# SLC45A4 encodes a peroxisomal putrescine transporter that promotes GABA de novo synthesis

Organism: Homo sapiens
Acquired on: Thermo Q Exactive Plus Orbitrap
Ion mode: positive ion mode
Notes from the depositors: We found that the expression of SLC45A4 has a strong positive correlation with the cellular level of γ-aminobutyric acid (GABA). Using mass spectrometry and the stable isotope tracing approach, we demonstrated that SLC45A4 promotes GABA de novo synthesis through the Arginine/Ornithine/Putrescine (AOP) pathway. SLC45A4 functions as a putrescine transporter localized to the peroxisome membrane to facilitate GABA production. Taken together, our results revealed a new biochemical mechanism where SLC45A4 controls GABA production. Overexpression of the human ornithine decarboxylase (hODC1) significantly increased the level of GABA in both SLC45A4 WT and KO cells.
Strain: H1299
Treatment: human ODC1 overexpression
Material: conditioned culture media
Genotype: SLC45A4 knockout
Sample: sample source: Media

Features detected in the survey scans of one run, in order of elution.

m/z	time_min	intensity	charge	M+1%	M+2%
267.144	1.44	5.1e4	-	-	-
185.021	1.45	2.0e5	-	-	-
328.197	1.45	1.8e5	-	-	-
231.084	1.45	1.6e5	-	-	-
610.932	1.45	1.4e5	-	-	-
260.044	1.45	1.4e5	-	-	-
430.265	1.45	8.9e4	-	-	-
452.278	1.45	8.5e4	-	-	-
652.412	1.45	7.6e4	-	-	-
279.920	1.45	7.4e4	-	-	-
300.646	1.45	7.1e4	-	-	-
186.996	1.45	6.2e4	-	-	-
692.407	1.45	6.0e4	-	-	-
218.108	1.45	5.5e4	-	-	-
533.885	1.45	5.1e4	-	-	-
481.280	1.45	4.9e4	-	-	-
432.281	1.45	2.3e5	-	-	-
245.100	1.45	1.2e5	-	-	-
98.976	1.45	7.8e4	-	-	-
100.051	1.45	6.0e4	-	-	-
282.933	1.45	5.7e4	-	-	-
318.264	1.45	5.6e4	-	-	-
239.978	1.46	2.1e5	-	-	-
139.018	1.46	1.2e5	-	-	-
429.275	1.46	7.0e4	-	-	-
152.071	1.46	5.6e4	-	-	-
205.994	1.46	5.4e4	-	-	-
321.980	1.46	5.3e4	-	-	-
593.906	1.46	5.2e4	-	-	-
119.086	1.46	4.9e4	-	-	-
188.128	1.46	4.8e4	-	-	-
216.028	1.46	1.7e5	-	-	-
520.334	1.46	1.5e5	-	-	-
319.137	1.46	1.1e5	-	-	-
608.386	1.46	1.0e5	-	-	-
516.302	1.46	6.7e4	-	-	-
389.258	1.46	6.5e4	-	-	-
323.040	1.46	6.4e4	-	-	-
323.197	1.46	5.4e4	-	-	-
235.118	1.46	5.3e4	-	-	-
265.177	1.47	2.5e5	-	-	-
242.053	1.47	1.6e5	-	-	-
146.019	1.47	8.6e4	-	-	-
229.013	1.47	7.8e4	-	-	-
240.152	1.47	6.7e4	-	-	-
134.118	1.47	6.5e4	-	-	-
270.155	1.47	1.9e5	-	-	-
564.360	1.47	1.3e5	-	-	-
604.354	1.47	9.1e4	-	-	-
339.018	1.47	8.8e4	-	-	-
234.170	1.47	6.3e4	-	-	-
270.040	1.47	6.3e4	-	-	-
143.057	1.47	6.2e4	-	-	-
111.067	1.47	5.5e4	-	-	-
215.978	1.47	5.1e4	-	-	-
314.181	1.48	2.1e5	-	-	-
476.307	1.48	1.8e5	-	-	-
358.207	1.48	1.5e5	-	-	-
305.157	1.48	8.0e4	-	-	-
178.994	1.48	7.6e4	-	-	-
127.123	1.48	7.3e4	-	-	-
202.056	1.48	6.3e4	-	-	-
253.128	1.49	7.6e4	-	-	-
176.005	1.49	6.0e4	-	-	-
282.155	1.49	5.3e4	-	-	-
163.100	1.49	5.2e4	-	-	-
433.284	1.49	4.9e4	-	-	-
73.029	1.49	4.7e4	-	-	-
213.153	1.49	4.6e4	-	-	-
280.954	1.49	2.5e5	-	-	-
275.110	1.49	1.8e5	-	-	-
106.087	1.49	1.2e5	-	-	-
173.129	1.49	6.2e4	-	-	-
163.001	1.49	5.5e4	-	-	-
657.385	1.49	5.4e4	-	-	-
291.640	1.49	5.1e4	-	-	-
117.030	1.49	5.1e4	-	-	-
591.347	1.49	5.0e4	-	-	-
155.118	1.49	4.8e4	-	-	-
715.592	1.49	4.6e4	-	-	-
197.122	1.49	4.5e4	-	-	-
388.254	1.50	3.1e5	-	-	-
180.979	1.50	2.4e5	-	-	-
560.328	1.50	8.0e4	-	-	-
301.205	1.50	7.8e4	-	-	-
183.025	1.50	6.6e4	-	-	-
113.071	1.50	6.5e4	-	-	-
116.107	1.50	5.7e4	-	-	-
547.320	1.50	5.5e4	-	-	-
613.360	1.50	5.2e4	-	-	-
138.055	1.50	5.1e4	-	-	-
161.165	1.50	4.8e4	-	-	-
223.059	1.50	1.1e5	-	-	-
250.995	1.50	8.6e4	-	-	-
241.973	1.50	8.2e4	-	-	-
257.179	1.50	7.4e4	-	-	-
305.146	1.50	7.0e4	-	-	-
309.218	1.50	6.8e4	-	-	-
183.052	1.50	5.5e4	-	-	-
700.573	1.50	5.4e4	-	-	-
